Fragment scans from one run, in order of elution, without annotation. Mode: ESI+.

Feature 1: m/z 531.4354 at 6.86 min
```text
183.100 = 69
184.211 = 54
221.031 = 57
271.264 = 63
337.105 = 100
401.142 = 71
439.265 = 63
471.947 = 66
486.059 = 54
492.966 = 71
512.395 = 43
513.424 = 54
528.017 = 51
529.447 = 49
```

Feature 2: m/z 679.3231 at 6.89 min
```text
175.142 = 6
177.107 = 4
199.126 = 4
233.181 = 5
281.184 = 5
337.103 = 81
338.109 = 18
352.212 = 4
365.135 = 100
366.139 = 28
367.137 = 8
407.309 = 5
650.386 = 5
677.470 = 7
```

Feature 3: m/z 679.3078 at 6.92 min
```text
168.106 = 4
175.135 = 6
177.113 = 4
215.144 = 4
295.697 = 4
337.103 = 59
338.108 = 19
339.115 = 5
365.135 = 100
366.138 = 20
367.146 = 8
390.292 = 4
587.335 = 4
677.478 = 7
```

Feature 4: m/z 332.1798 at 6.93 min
```text
105.033 = 24
106.033 = 4
149.059 = 100
150.063 = 12
151.094 = 3
176.912 = 3
229.009 = 3
229.961 = 3
253.058 = 4
273.180 = 3
287.174 = 3
303.180 = 3
313.099 = 4
314.205 = 3
```

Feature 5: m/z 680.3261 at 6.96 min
```text
124.082 = 3
155.099 = 5
175.094 = 4
221.132 = 3
232.158 = 3
309.213 = 3
337.104 = 55
338.107 = 8
365.137 = 100
366.139 = 28
367.141 = 4
388.236 = 4
453.942 = 3
677.490 = 5
```

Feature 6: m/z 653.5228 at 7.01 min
```text
117.091 = 4
124.089 = 3
133.083 = 4
175.131 = 3
177.107 = 4
337.104 = 100
338.107 = 30
339.110 = 4
350.263 = 3
365.133 = 3
402.911 = 3
457.779 = 3
608.096 = 3
630.051 = 3
```

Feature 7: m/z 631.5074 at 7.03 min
```text
117.089 = 90
124.089 = 71
155.094 = 71
221.141 = 62
233.175 = 69
287.181 = 62
291.221 = 60
328.746 = 64
328.966 = 60
337.099 = 100
359.243 = 60
537.004 = 60
622.933 = 90
629.237 = 74
```

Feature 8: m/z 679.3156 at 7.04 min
```text
105.033 = 5
139.032 = 6
199.119 = 8
244.168 = 5
252.110 = 5
337.104 = 77
338.107 = 16
339.111 = 7
365.135 = 100
366.135 = 28
367.143 = 7
473.672 = 7
548.319 = 5
677.443 = 7
```

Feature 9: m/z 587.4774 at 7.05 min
```text
102.067 = 46
133.091 = 63
134.088 = 36
237.138 = 44
329.308 = 36
337.119 = 41
347.166 = 34
361.274 = 41
375.192 = 34
377.182 = 36
477.953 = 41
578.909 = 100
579.913 = 39
585.896 = 41
```

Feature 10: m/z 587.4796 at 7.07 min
```text
124.091 = 46
159.079 = 46
195.138 = 46
243.029 = 48
267.859 = 48
304.195 = 58
310.281 = 54
331.198 = 54
507.337 = 46
548.883 = 46
578.914 = 60
579.414 = 85
581.389 = 100
581.883 = 71
```

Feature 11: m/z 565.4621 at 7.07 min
```text
133.087 = 56
135.119 = 34
146.097 = 33
285.280 = 37
309.189 = 34
333.184 = 44
365.101 = 33
365.141 = 53
393.397 = 37
419.227 = 37
461.245 = 33
556.900 = 100
557.395 = 54
559.869 = 84
```

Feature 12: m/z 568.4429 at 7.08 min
```text
133.087 = 38
208.133 = 15
251.120 = 22
298.181 = 16
309.860 = 15
427.308 = 18
556.887 = 17
557.392 = 47
557.903 = 36
558.408 = 21
559.373 = 26
565.412 = 100
565.914 = 56
566.413 = 46
```

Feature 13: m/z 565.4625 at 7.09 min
```text
133.085 = 54
199.122 = 37
251.125 = 61
287.177 = 39
425.223 = 39
437.745 = 39
462.262 = 39
521.961 = 45
523.839 = 37
556.899 = 100
557.386 = 75
557.420 = 58
557.894 = 37
560.393 = 51
```

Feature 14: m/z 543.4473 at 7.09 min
```text
133.084 = 59
144.073 = 29
328.263 = 29
337.104 = 46
350.263 = 30
420.839 = 36
428.781 = 29
438.915 = 28
459.837 = 29
509.994 = 46
519.049 = 29
534.883 = 89
535.389 = 100
537.362 = 38
```

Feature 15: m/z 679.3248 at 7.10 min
```text
117.091 = 11
133.087 = 11
175.132 = 10
199.125 = 10
239.994 = 6
243.153 = 9
261.105 = 7
295.683 = 8
337.106 = 82
338.107 = 18
365.136 = 100
366.139 = 18
367.135 = 7
677.477 = 7
```

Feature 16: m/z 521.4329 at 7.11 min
```text
133.085 = 17
331.177 = 16
349.771 = 17
393.788 = 13
408.374 = 14
414.758 = 15
504.860 = 19
509.144 = 14
512.874 = 100
513.374 = 66
513.873 = 28
515.347 = 45
515.852 = 30
518.967 = 13
```

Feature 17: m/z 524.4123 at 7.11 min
```text
177.111 = 23
318.204 = 22
418.247 = 25
504.863 = 19
507.548 = 18
512.869 = 72
513.372 = 81
513.870 = 31
515.348 = 65
515.845 = 34
516.348 = 27
521.380 = 100
521.888 = 60
522.391 = 45
```

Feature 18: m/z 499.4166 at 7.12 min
```text
102.065 = 19
117.090 = 9
133.086 = 13
177.111 = 13
274.177 = 8
392.753 = 14
393.752 = 9
482.853 = 11
490.860 = 100
491.356 = 47
491.857 = 21
493.336 = 34
493.840 = 10
494.338 = 11
```

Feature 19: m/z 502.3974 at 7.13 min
```text
133.086 = 37
274.187 = 27
285.280 = 25
320.179 = 31
395.221 = 29
479.299 = 31
490.855 = 89
491.357 = 94
491.855 = 40
492.364 = 27
493.336 = 52
493.843 = 29
499.372 = 95
499.871 = 100
```

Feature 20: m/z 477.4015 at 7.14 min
```text
133.090 = 15
210.114 = 11
221.133 = 13
362.220 = 13
362.713 = 10
370.739 = 13
371.741 = 17
373.230 = 12
460.325 = 11
468.845 = 100
469.343 = 51
469.849 = 24
471.319 = 87
471.823 = 21
```

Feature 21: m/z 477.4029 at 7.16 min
```text
133.086 = 11
254.147 = 10
277.151 = 9
284.032 = 10
362.235 = 11
362.715 = 9
370.730 = 11
373.215 = 9
460.337 = 14
468.844 = 100
469.341 = 44
471.318 = 21
471.823 = 25
472.321 = 9
```

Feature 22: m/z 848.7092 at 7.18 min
```text
133.088 = 81
175.094 = 77
184.116 = 49
207.027 = 53
238.159 = 51
338.705 = 60
365.131 = 72
392.227 = 53
439.998 = 57
481.332 = 60
582.330 = 51
808.007 = 74
831.603 = 100
832.610 = 89
```

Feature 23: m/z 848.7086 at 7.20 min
```text
133.082 = 69
143.070 = 72
178.122 = 69
243.150 = 93
247.879 = 69
256.964 = 79
257.136 = 83
366.154 = 100
424.243 = 97
438.528 = 79
807.995 = 79
832.610 = 76
833.634 = 86
846.558 = 79
```

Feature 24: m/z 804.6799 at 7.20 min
```text
115.076 = 35
133.085 = 38
197.230 = 41
205.157 = 40
233.193 = 43
266.144 = 43
286.171 = 36
320.254 = 36
398.386 = 36
485.074 = 43
490.171 = 40
573.359 = 40
787.583 = 100
788.576 = 89
```

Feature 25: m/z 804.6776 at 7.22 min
```text
117.089 = 54
149.060 = 50
199.130 = 46
203.033 = 46
265.165 = 52
265.833 = 58
293.175 = 79
295.687 = 48
365.128 = 48
541.709 = 56
652.081 = 56
731.250 = 50
787.566 = 100
788.589 = 79
```

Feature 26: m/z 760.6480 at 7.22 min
```text
129.025 = 22
149.068 = 22
177.110 = 34
221.132 = 24
226.812 = 29
293.023 = 22
317.966 = 32
326.795 = 24
415.257 = 28
436.369 = 23
547.330 = 25
598.748 = 22
743.548 = 100
744.554 = 24
```

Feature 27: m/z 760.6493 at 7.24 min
```text
89.059 = 29
117.089 = 39
133.084 = 35
164.996 = 33
177.110 = 31
221.136 = 35
267.151 = 36
285.281 = 42
329.308 = 50
424.866 = 35
470.786 = 31
684.351 = 30
743.545 = 100
744.565 = 52
```

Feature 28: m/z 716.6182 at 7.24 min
```text
137.107 = 36
163.074 = 36
177.111 = 61
233.178 = 35
353.385 = 43
388.260 = 36
397.240 = 47
400.031 = 46
467.285 = 38
503.301 = 47
579.330 = 36
617.814 = 36
699.521 = 92
700.532 = 100
```

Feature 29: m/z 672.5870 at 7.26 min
```text
105.033 = 43
133.084 = 100
144.075 = 45
146.092 = 55
188.104 = 46
265.165 = 48
352.208 = 48
397.252 = 45
435.224 = 45
435.506 = 48
469.769 = 50
655.493 = 89
656.507 = 48
657.512 = 54
```

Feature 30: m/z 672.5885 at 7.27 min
```text
133.085 = 41
146.100 = 25
175.130 = 36
265.163 = 22
329.300 = 38
337.090 = 29
354.219 = 25
387.277 = 22
411.336 = 22
519.261 = 29
629.872 = 24
655.499 = 100
656.500 = 38
657.502 = 34
```

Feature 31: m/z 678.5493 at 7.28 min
```text
102.069 = 5
115.061 = 5
133.089 = 8
177.114 = 7
212.124 = 5
314.702 = 5
337.104 = 49
338.108 = 16
349.267 = 5
349.887 = 6
365.136 = 100
365.226 = 6
366.140 = 10
367.139 = 12
```

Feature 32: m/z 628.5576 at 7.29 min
```text
97.067 = 12
117.096 = 13
133.085 = 32
141.162 = 16
177.111 = 21
178.114 = 18
221.137 = 18
242.260 = 12
285.280 = 22
309.188 = 26
329.303 = 23
415.257 = 15
611.470 = 100
612.483 = 19
```

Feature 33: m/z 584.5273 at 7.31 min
```text
133.085 = 24
140.155 = 18
177.112 = 24
189.108 = 16
219.111 = 16
221.143 = 28
267.152 = 29
336.411 = 17
343.840 = 16
365.126 = 23
371.225 = 26
410.679 = 16
567.448 = 100
568.447 = 29
```

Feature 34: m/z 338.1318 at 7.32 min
```text
105.041 = 88
208.773 = 77
218.229 = 100
273.052 = 77
296.360 = 73
303.201 = 73
317.162 = 92
336.199 = 65
336.261 = 92
```

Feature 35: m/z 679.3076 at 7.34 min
```text
133.084 = 4
146.093 = 3
152.064 = 4
177.111 = 3
239.271 = 3
262.127 = 3
316.992 = 3
337.103 = 43
338.107 = 14
339.107 = 4
340.126 = 3
365.136 = 100
366.138 = 15
367.136 = 8
```

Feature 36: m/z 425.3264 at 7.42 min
```text
138.098 = 81
163.158 = 62
171.145 = 84
203.177 = 62
205.194 = 59
252.148 = 69
259.158 = 59
271.173 = 72
274.882 = 62
295.270 = 72
323.103 = 72
328.223 = 59
365.125 = 100
379.344 = 59
```

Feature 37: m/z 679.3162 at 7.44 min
```text
102.071 = 7
146.111 = 5
177.114 = 8
233.174 = 8
257.806 = 6
279.832 = 6
337.104 = 78
338.108 = 24
361.977 = 6
365.134 = 100
366.136 = 13
367.141 = 14
587.523 = 5
677.442 = 8
```

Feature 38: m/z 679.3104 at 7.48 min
```text
147.069 = 3
177.113 = 3
190.121 = 3
221.135 = 3
324.172 = 3
337.105 = 31
338.108 = 9
339.236 = 3
349.263 = 4
365.136 = 100
365.260 = 3
366.140 = 22
427.263 = 3
496.690 = 4
```

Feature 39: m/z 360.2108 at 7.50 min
```text
105.033 = 29
106.038 = 9
125.961 = 6
163.000 = 5
163.075 = 100
164.079 = 14
165.078 = 5
250.081 = 5
291.119 = 4
337.207 = 5
```

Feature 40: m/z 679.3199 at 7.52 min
```text
177.118 = 4
221.135 = 4
292.835 = 4
320.207 = 4
337.106 = 50
338.108 = 15
338.786 = 4
350.974 = 4
355.226 = 4
362.234 = 4
365.136 = 100
366.137 = 21
367.141 = 7
508.978 = 4
```

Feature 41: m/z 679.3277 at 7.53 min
```text
102.067 = 3
124.086 = 2
177.112 = 4
243.155 = 3
265.143 = 3
334.230 = 2
337.105 = 39
338.110 = 14
339.111 = 3
365.136 = 100
366.141 = 22
367.141 = 3
423.457 = 3
573.864 = 2
```

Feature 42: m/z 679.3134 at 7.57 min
```text
82.920 = 2
157.122 = 4
186.126 = 2
234.177 = 2
243.099 = 3
270.714 = 2
337.105 = 63
338.107 = 16
339.110 = 3
365.136 = 100
366.139 = 27
367.142 = 4
387.668 = 2
513.604 = 3
```

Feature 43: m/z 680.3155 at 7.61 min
```text
235.158 = 2
337.105 = 39
338.108 = 7
362.931 = 2
365.136 = 100
366.137 = 28
367.144 = 5
506.523 = 2
676.959 = 2
```

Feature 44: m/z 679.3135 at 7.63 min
```text
108.085 = 4
117.091 = 4
145.079 = 4
166.089 = 5
186.126 = 4
187.782 = 4
197.797 = 4
212.133 = 4
290.733 = 4
337.104 = 69
338.107 = 12
365.135 = 100
366.139 = 28
486.086 = 4
```

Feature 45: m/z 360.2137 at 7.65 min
```text
104.888 = 3
105.033 = 45
106.039 = 5
107.047 = 3
130.121 = 3
145.058 = 3
162.932 = 4
163.005 = 4
163.075 = 100
164.080 = 17
165.076 = 4
187.017 = 4
283.138 = 3
303.374 = 3
```

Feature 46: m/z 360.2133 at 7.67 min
```text
102.119 = 4
105.033 = 38
106.036 = 12
142.970 = 5
163.076 = 100
164.077 = 15
165.078 = 4
233.238 = 4
244.848 = 5
275.083 = 4
```

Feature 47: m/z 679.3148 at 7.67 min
```text
105.035 = 3
117.090 = 3
135.117 = 3
150.084 = 3
199.122 = 4
233.177 = 3
291.219 = 4
337.104 = 67
338.106 = 13
339.091 = 4
365.134 = 100
366.138 = 26
367.143 = 8
458.311 = 4
```

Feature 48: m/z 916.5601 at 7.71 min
```text
177.094 = 37
229.919 = 33
238.954 = 31
245.934 = 36
247.929 = 33
431.954 = 33
433.940 = 27
453.945 = 49
545.960 = 31
563.962 = 27
565.959 = 63
677.969 = 100
769.972 = 35
789.989 = 89
```

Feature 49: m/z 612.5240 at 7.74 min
```text
146.111 = 59
162.914 = 59
175.139 = 56
197.230 = 59
205.105 = 64
252.092 = 62
337.100 = 100
339.108 = 90
339.310 = 56
349.248 = 62
365.130 = 72
389.201 = 67
567.448 = 59
595.457 = 77
```

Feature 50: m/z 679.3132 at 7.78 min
```text
144.085 = 3
146.094 = 4
155.102 = 3
172.868 = 3
237.135 = 4
337.063 = 3
337.104 = 45
338.109 = 17
338.859 = 4
339.108 = 6
365.135 = 100
366.136 = 22
367.136 = 5
445.991 = 3
```

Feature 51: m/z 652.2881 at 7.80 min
```text
117.095 = 6
131.070 = 5
133.086 = 5
199.122 = 6
278.918 = 5
306.889 = 5
337.104 = 100
338.108 = 20
339.107 = 10
416.258 = 5
432.052 = 5
461.018 = 5
555.602 = 5
649.403 = 5
```

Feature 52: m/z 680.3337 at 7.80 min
```text
222.147 = 4
243.106 = 4
255.017 = 3
265.165 = 4
269.251 = 3
269.874 = 3
283.261 = 3
337.024 = 4
337.104 = 59
338.107 = 11
365.136 = 100
366.140 = 24
367.139 = 6
392.755 = 4
```

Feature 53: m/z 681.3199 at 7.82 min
```text
175.128 = 4
283.262 = 3
337.039 = 2
337.105 = 60
338.108 = 10
339.104 = 3
340.101 = 3
365.135 = 100
366.139 = 29
367.143 = 4
386.800 = 2
622.399 = 3
678.574 = 2
679.246 = 5
```

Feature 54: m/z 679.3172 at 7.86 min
```text
133.079 = 3
164.920 = 3
166.089 = 3
175.135 = 6
221.135 = 4
283.261 = 5
337.103 = 53
338.107 = 16
339.110 = 4
342.124 = 3
365.135 = 100
366.136 = 16
367.131 = 4
506.388 = 4
```

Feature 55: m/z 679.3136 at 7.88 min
```text
117.091 = 6
133.086 = 4
219.170 = 5
336.864 = 4
337.107 = 51
338.107 = 12
339.111 = 5
365.136 = 100
366.138 = 20
367.138 = 8
374.230 = 5
417.261 = 4
566.571 = 4
676.607 = 5
```

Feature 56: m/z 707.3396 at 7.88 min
```text
156.947 = 9
184.073 = 11
185.078 = 8
227.202 = 8
290.719 = 8
331.181 = 8
336.867 = 9
365.136 = 100
366.002 = 8
366.139 = 38
367.138 = 21
444.326 = 9
573.364 = 12
639.369 = 9
```

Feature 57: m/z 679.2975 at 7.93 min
```text
99.078 = 2
133.083 = 3
146.087 = 2
155.099 = 2
335.259 = 2
337.106 = 63
338.107 = 15
364.839 = 2
365.055 = 3
365.135 = 100
366.139 = 34
367.138 = 4
676.002 = 2
677.455 = 2
```

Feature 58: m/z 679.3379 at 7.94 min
```text
246.151 = 2
283.292 = 2
337.103 = 45
338.107 = 13
339.106 = 2
365.136 = 100
366.141 = 21
367.138 = 5
```

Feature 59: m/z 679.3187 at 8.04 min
```text
105.033 = 2
269.251 = 2
283.264 = 4
309.288 = 2
337.105 = 50
338.107 = 14
365.135 = 100
366.139 = 21
367.145 = 5
368.149 = 3
670.060 = 2
676.592 = 2
677.605 = 2
```

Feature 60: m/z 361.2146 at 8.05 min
```text
104.992 = 4
105.033 = 35
115.144 = 4
162.916 = 4
162.942 = 4
163.075 = 100
164.079 = 12
226.938 = 4
231.172 = 4
298.229 = 4
347.315 = 4
```

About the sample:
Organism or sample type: Homo sapiens
Mass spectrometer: maXis
Study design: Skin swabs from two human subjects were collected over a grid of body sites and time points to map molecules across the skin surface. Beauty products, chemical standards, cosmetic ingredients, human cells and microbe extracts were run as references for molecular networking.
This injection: material: skin swab
Data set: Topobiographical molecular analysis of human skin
